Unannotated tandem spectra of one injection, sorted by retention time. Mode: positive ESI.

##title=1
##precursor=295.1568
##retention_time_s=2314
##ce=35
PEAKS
249.225,32;277.033,1000
//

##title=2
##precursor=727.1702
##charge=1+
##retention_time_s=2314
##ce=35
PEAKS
317.081,1000;318.076,752;319.173,714;359.206,69;360.221,72
361.055,70;479.050,408;480.250,550;481.065,747;548.175,52
549.198,134;564.991,71;566.282,124;567.162,230;711.054,44
//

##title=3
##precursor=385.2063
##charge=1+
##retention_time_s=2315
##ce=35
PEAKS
133.043,562;146.929,196;174.903,88;177.014,517;190.972,399
206.998,103;221.081,163;235.063,572;250.957,159;264.942,187
279.062,485;297.105,163;323.072,189;323.764,83;327.186,91
339.050,408;341.327,273;367.111,1000
//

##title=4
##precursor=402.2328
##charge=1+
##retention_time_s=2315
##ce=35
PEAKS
385.349,377;386.198,1000
//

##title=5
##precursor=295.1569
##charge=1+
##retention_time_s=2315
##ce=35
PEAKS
189.061,31;267.156,36;277.112,1000
//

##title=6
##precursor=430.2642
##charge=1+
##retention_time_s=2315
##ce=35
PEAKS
367.195,76;385.089,1000
//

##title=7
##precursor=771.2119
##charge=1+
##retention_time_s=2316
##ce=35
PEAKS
271.027,1000
//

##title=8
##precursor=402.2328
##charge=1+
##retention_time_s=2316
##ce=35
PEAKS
385.064,365;386.150,1000
//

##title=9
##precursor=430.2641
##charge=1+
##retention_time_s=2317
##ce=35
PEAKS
235.089,30;278.968,42;367.110,86;385.159,1000
//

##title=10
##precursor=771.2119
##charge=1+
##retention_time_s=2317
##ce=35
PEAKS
271.063,1000;272.100,633
//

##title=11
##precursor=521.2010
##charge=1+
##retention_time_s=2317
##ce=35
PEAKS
162.905,67;190.899,70;325.212,72;333.051,270;341.060,69
342.129,143;343.196,113;360.180,111;372.237,102;373.222,194
376.328,89;411.126,124;438.664,82;468.960,1000;486.524,111
503.690,128;504.316,131;508.201,65
//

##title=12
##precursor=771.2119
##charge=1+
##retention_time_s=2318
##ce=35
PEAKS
271.033,1000
//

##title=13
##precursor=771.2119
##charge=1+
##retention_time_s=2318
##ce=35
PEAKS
271.026,1000;272.040,591
//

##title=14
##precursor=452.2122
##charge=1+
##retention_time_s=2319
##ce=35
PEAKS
132.956,130;248.986,174;272.851,57;288.988,47;347.181,32
362.136,31;380.854,62;399.137,239;407.160,32;408.104,37
415.773,172;416.394,122;416.996,1000;434.224,161
//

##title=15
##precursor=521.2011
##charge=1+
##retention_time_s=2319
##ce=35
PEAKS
191.069,59;274.967,54;315.365,156;323.025,98;332.973,93
340.975,76;359.149,81;360.253,144;372.236,58;373.156,182
406.321,58;432.977,55;442.079,58;464.456,163;468.958,1000
476.520,54;486.099,66;504.296,147
//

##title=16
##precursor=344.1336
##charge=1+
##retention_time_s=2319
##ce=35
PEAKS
146.976,114;171.100,121;182.921,166;231.125,92;234.993,178
247.171,118;251.117,1000;281.208,198;284.951,252;295.289,197
299.046,357;303.317,103;315.256,142;317.357,131;324.192,102
326.313,492;327.359,618;335.835,303
//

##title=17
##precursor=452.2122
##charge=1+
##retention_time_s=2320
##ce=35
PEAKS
132.933,196;151.038,128;168.995,53;248.997,167;277.151,32
341.084,32;358.660,73;371.113,40;381.027,58;398.418,215
399.049,293;416.276,247;417.022,1000;434.253,155;435.201,70
//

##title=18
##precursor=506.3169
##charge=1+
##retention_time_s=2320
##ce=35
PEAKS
489.150,1000
//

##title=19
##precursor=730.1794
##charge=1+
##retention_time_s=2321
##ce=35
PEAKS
317.167,720;318.180,1000;319.087,595;320.100,415;359.047,38
360.299,77;361.172,41;479.089,171;480.062,478;481.092,543
482.147,610;549.394,51;550.238,103;565.363,39;566.198,41
567.132,132;568.135,233;712.222,42
//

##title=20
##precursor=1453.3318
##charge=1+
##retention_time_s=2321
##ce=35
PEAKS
559.228,1000;699.323,592;1104.289,568;1318.700,633
//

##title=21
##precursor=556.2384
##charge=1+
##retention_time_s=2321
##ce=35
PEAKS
161.945,71;310.884,95;323.706,188;330.020,81;340.961,101
342.065,447;359.422,205;381.122,99;394.918,65;409.297,102
421.162,93;470.340,78;476.189,65;493.014,75;504.134,141
521.169,946;522.003,1000;539.059,511
//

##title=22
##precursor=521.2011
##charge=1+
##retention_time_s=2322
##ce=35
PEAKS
161.088,81;273.219,218;275.293,108;297.055,111;298.166,76
341.177,412;342.093,303;345.098,84;359.216,228;371.232,923
372.163,1000;427.422,104;440.320,119;484.572,106;485.284,271
489.057,159;491.500,110;503.033,890
//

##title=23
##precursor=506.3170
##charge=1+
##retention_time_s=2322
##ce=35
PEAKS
489.210,1000
//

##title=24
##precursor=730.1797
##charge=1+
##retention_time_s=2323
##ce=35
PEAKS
317.138,750;318.090,1000;319.091,662;320.110,428;359.161,52
360.175,53;361.036,42;362.258,53;478.970,175;480.058,533
481.047,546;482.065,723;548.128,36;549.287,82;550.140,81
566.162,113;566.971,134;568.127,300
//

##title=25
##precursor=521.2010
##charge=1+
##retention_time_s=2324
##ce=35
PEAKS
160.960,69;211.033,87;273.218,266;279.179,78;297.082,77
341.307,288;342.284,177;359.172,509;370.989,437;372.279,1000
389.231,118;439.975,70;467.152,72;485.140,142;489.036,125
490.277,201;491.300,218;503.250,536
//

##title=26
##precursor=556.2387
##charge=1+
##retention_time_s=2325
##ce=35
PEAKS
303.282,132;311.156,128;323.379,123;341.959,320;359.238,118
379.270,132;381.256,133;395.331,206;412.231,108;425.295,107
435.388,79;440.343,140;490.254,107;513.373,234;521.128,512
521.815,1000;539.138,920;548.382,271
//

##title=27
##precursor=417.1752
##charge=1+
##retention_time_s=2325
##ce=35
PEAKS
126.847,138;188.920,226;243.268,166;253.061,219;276.255,268
286.258,129;299.346,138;314.073,489;325.332,266;331.291,204
357.423,136;359.110,148;370.761,562;371.404,1000;373.170,167
375.269,228;385.130,865;390.131,323
//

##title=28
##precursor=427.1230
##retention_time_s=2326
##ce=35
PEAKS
136.867,156;173.069,99;191.062,206;221.155,361;222.986,89
229.121,113;235.212,91;245.259,236;252.296,251;257.190,105
261.036,129;307.301,102;367.227,92;368.270,145;391.114,731
397.411,153;409.294,1000;418.048,321
//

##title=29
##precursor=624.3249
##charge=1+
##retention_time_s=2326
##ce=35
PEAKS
191.021,75;279.000,62;367.155,53;409.066,1000;570.977,376
//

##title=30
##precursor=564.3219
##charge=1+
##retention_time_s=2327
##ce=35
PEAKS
321.207,54;385.148,1000
//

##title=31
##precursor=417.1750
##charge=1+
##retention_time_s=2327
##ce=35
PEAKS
175.082,93;196.993,113;255.050,133;259.053,167;269.032,90
273.327,128;290.953,398;302.988,147;314.868,185;327.215,323
331.162,93;370.148,132;371.190,384;381.254,134;385.194,1000
399.241,356;400.429,160;401.943,310
//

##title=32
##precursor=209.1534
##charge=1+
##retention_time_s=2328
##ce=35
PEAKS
82.905,66;109.058,64;123.078,38;133.138,38;149.010,39
150.987,908;167.050,1000;173.145,39;191.005,60
//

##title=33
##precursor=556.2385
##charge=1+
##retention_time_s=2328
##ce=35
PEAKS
161.056,33;187.170,58;216.880,41;291.231,31;311.155,209
323.163,239;340.311,74;341.147,417;358.684,236;520.243,658
520.946,1000;537.351,103;538.247,59
//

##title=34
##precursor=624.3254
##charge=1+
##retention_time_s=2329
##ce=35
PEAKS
190.982,74;235.020,33;279.031,40;367.137,78;409.034,1000
570.869,353
//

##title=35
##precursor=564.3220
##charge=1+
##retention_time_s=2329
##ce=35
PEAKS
385.112,1000
//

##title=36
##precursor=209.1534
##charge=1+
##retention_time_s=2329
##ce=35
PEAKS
82.904,67;108.992,70;133.003,36;149.047,36;151.015,926
167.048,1000;173.124,32;191.130,60
//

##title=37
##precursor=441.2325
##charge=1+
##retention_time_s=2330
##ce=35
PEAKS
146.887,131;189.075,82;273.172,66;297.224,106;307.157,131
309.356,73;310.920,98;314.753,121;321.301,87;333.201,247
369.433,81;377.192,156;381.260,134;383.253,90;395.221,71
397.383,264;405.385,192;423.283,1000
//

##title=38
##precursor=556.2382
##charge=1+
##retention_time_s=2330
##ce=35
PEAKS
160.954,50;162.860,35;311.071,186;323.138,238;340.986,518
358.818,151;502.775,49;518.987,31;520.241,324;520.982,1000
537.330,84
//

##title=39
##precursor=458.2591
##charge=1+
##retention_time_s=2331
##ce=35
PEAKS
133.157,391;151.162,361;192.073,268;210.104,401;231.025,76
261.167,109;289.061,401;290.242,70;323.163,73;368.169,166
371.410,88;377.092,72;412.108,169;414.221,1000;415.260,78
428.293,104;440.108,287;441.087,155
//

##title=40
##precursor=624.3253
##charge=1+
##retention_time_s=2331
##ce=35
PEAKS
190.916,96;192.074,62;234.903,31;301.189,164;367.040,60
368.129,68;409.183,422;410.058,1000;463.287,101;487.201,55
505.141,49;536.072,39;559.225,38;571.270,116;571.989,383
589.177,95;607.167,322
//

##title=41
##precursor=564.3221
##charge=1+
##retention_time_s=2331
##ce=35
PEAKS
385.131,1000;386.241,72
//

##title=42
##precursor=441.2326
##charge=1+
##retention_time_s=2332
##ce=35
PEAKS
138.105,48;193.016,64;204.967,62;234.277,61;276.903,59
279.217,155;306.323,43;308.862,133;319.145,70;352.258,47
364.960,60;377.183,48;383.075,63;395.854,54;397.342,92
405.024,47;413.386,44;423.175,1000
//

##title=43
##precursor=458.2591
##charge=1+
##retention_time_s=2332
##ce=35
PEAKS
133.112,167;149.992,102;151.085,264;192.113,93;210.159,611
278.702,83;289.115,267;290.271,155;296.087,80;396.006,65
399.211,98;412.110,258;414.261,1000;421.668,67;431.216,62
440.193,656;441.216,193;449.662,97
//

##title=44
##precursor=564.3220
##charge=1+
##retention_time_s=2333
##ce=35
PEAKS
385.127,1000;386.141,71
//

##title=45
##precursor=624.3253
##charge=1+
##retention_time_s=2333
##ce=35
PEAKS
190.952,60;191.967,51;234.878,40;278.747,34;301.025,99
367.017,74;368.112,67;409.113,363;410.172,1000;449.344,39
463.069,68;487.131,53;535.686,30;570.982,90;571.993,496
589.124,64;607.189,149
//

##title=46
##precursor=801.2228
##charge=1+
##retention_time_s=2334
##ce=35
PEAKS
286.147,85;301.084,1000
//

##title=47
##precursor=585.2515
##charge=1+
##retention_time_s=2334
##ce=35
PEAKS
360.865,33;395.187,225;401.197,30;423.310,1000;540.799,43
541.469,38;549.269,44;567.412,228
//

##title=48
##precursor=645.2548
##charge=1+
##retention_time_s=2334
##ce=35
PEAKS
333.225,42;483.203,289;609.296,120;627.252,1000;628.242,42
//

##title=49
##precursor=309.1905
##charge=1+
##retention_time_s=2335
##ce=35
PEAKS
110.990,44;147.076,52;163.025,34;165.109,106;177.043,31
204.997,57;217.043,39;230.848,50;236.991,37;247.105,104
249.212,63;252.937,42;262.963,164;264.944,75;273.253,73
277.184,55;291.061,1000;294.232,104
//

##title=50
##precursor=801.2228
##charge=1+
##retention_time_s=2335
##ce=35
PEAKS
286.028,81;301.091,1000;302.062,363
//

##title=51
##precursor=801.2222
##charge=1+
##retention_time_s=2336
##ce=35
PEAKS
286.160,88;301.105,1000
//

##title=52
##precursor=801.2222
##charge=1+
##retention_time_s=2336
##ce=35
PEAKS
286.072,90;287.121,40;301.042,1000;302.072,425
//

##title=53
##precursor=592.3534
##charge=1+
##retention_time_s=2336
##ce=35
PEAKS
297.136,39;385.145,1000
//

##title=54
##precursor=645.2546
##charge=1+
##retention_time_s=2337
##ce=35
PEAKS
483.272,240;601.382,36;609.331,95;627.259,1000;628.287,82
//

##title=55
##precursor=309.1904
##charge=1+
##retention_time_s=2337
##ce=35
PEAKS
133.119,34;146.912,99;161.180,48;165.095,39;218.264,81
223.247,47;231.055,32;249.005,85;260.876,79;263.087,171
271.130,42;273.128,167;277.312,57;281.222,125;291.135,1000
294.227,163;299.871,56;307.186,40
//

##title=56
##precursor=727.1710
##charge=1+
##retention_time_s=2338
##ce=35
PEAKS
317.075,1000;359.172,71;479.034,649;547.163,75;565.042,182
//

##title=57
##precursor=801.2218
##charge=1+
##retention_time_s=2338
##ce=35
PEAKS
286.032,81;287.055,58;288.134,46;301.149,1000;302.102,678
303.166,452
//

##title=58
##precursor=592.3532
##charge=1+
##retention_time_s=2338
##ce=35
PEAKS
297.203,37;385.155,1000
//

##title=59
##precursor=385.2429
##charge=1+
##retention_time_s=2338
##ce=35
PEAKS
117.147,102;133.001,1000;146.979,980;177.162,681;189.933,106
190.993,473;209.192,125;220.919,121;235.003,288;265.022,349
278.940,246;282.834,107;297.074,569;339.160,317;341.293,467
355.355,167;367.211,809;371.082,128
//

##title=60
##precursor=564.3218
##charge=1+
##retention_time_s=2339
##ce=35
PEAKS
385.183,672;386.181,910;387.258,1000
//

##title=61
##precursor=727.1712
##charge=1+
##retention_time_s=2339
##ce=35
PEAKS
317.114,1000;359.163,69;479.016,629;547.092,78;565.011,169
//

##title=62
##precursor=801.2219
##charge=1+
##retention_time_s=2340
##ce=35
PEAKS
286.033,93;287.077,77;288.138,47;301.074,1000;302.083,784
303.076,483
//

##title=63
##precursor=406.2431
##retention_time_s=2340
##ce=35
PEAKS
240.730,36;244.081,31;318.316,32;334.889,42;349.317,1000
371.214,35;379.394,33;388.184,38
//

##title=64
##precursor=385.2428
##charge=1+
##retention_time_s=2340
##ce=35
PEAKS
132.995,408;147.028,663;176.952,383;191.145,116;221.080,132
223.175,123;255.299,297;263.209,96;279.039,211;297.123,756
339.386,99;340.292,92;341.279,388;349.203,129;353.308,130
367.217,1000;371.334,102;376.661,170
//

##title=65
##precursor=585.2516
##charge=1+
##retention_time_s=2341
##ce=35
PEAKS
396.228,37;420.147,61;423.283,1000;424.320,333;465.410,38
542.393,49;567.227,50;568.274,36
//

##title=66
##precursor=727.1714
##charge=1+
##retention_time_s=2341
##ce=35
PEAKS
317.077,1000;318.151,946;359.087,80;360.224,90;462.128,32
479.048,443;480.065,818;547.017,38;548.173,133;565.034,113
566.078,218
//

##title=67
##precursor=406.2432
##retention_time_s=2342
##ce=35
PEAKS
157.072,36;191.026,49;208.903,60;231.032,37;244.123,91
248.745,38;316.184,41;334.253,58;335.072,36;348.427,88
349.359,1000;361.297,86;362.266,53;371.222,56;387.377,57
388.236,79;389.329,50;392.075,50
//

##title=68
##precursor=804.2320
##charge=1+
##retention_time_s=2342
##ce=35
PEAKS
286.076,102;287.158,96;288.076,51;301.103,981;302.092,1000
303.090,708;304.063,272
//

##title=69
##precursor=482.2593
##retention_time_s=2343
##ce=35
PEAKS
200.173,149;260.199,222;261.248,804;267.184,151;276.245,377
318.124,305;333.180,322;335.289,152;383.039,163;393.310,177
428.802,327;437.340,444;438.149,712;447.078,657;449.210,221
452.751,362;464.196,1000;465.154,209
//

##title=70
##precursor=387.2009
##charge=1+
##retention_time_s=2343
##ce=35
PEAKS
139.123,57;166.943,198;185.139,67;210.945,41;225.125,1000
281.269,74;310.786,44;314.253,106;323.083,53;326.308,36
327.098,136;340.369,439;341.341,211;343.230,198;351.089,73
359.290,81;369.217,592;371.664,47
//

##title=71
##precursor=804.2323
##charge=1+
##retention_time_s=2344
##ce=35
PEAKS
258.161,39;286.080,90;287.151,84;288.180,52;301.029,948
302.128,1000;303.142,620;304.086,246
//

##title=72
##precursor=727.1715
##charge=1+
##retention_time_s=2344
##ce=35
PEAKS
317.095,1000;318.180,735;359.138,82;360.198,71;462.206,31
479.082,523;480.100,638;547.215,76;548.174,83;565.107,129
566.032,173;709.508,33
//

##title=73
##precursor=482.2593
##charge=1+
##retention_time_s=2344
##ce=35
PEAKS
204.874,63;267.278,129;295.024,84;302.994,58;318.993,104
320.194,75;331.032,62;334.275,64;411.365,101;420.204,65
423.118,60;428.900,241;437.130,68;438.091,565;446.103,275
446.768,1000;464.174,672;465.008,273
//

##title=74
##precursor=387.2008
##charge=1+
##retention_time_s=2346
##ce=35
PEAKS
139.058,67;167.148,204;225.020,1000;271.035,78;299.248,51
314.185,59;324.311,39;327.154,106;330.855,42;340.391,319
343.144,257;344.311,43;351.196,51;359.982,56;369.145,645
//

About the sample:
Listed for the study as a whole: Petroselinum crispum, blank sample
Acquired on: LTQ-FT (Thermo Fisher Scientific)
Sample: cultivar: Paramount; organism: Petroselinum crispum; tissue: shoot
Project: LC-MS analysis of parsley
